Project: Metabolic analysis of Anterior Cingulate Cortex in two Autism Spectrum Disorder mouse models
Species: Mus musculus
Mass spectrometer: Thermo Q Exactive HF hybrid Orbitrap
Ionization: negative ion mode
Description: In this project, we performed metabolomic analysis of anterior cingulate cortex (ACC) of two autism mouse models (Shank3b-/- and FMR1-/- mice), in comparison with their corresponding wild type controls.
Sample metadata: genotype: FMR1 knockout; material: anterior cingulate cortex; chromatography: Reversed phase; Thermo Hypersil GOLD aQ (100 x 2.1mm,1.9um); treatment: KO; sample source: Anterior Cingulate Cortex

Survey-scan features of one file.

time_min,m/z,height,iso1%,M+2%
15.03,631.480,4.9e5,-,-
15.03,472.212,4.8e5,-,-
15.03,209.043,4.8e5,-,-
15.03,265.030,4.5e5,-,-
15.03,282.030,4.2e5,-,-
15.03,681.445,4.1e5,-,-
15.03,101.934,3.9e5,-,-
15.04,457.212,1.2e6,-,-
15.04,907.638,1.2e6,-,-
15.04,908.640,1.1e6,44,-
15.04,675.488,8.8e5,53,-
15.04,753.467,6.6e5,-,-
15.04,391.253,6.0e5,-,-
15.04,473.153,5.6e5,-,-
15.04,222.023,5.0e5,-,-
15.04,145.030,4.0e5,-,-
15.04,724.531,2.9e5,-,-
15.05,760.515,5.9e5,-,-
15.05,757.334,4.6e5,-,-
15.05,115.898,3.5e5,-,-
15.05,203.946,3.4e5,-,-
15.07,431.190,7.6e5,-,-
15.07,794.572,5.4e5,-,-
15.07,177.056,4.5e5,-,-
15.07,485.226,3.7e5,-,-
15.07,697.377,2.4e5,-,-
15.07,471.210,1.3e6,-,-
15.07,569.479,1.2e6,48,-
15.07,613.521,8.2e5,-,-
15.07,409.246,7.8e5,-,-
15.07,636.354,7.7e5,-,-
15.07,454.256,6.8e5,-,-
15.07,667.480,6.5e5,-,-
15.07,531.231,6.5e5,-,-
15.07,205.087,6.4e5,-,-
15.07,606.379,5.2e5,-,-
15.07,914.506,4.7e5,-,-
15.07,473.208,4.0e5,-,-
15.09,347.244,1.2e6,21,-
15.09,436.293,8.5e5,-,-
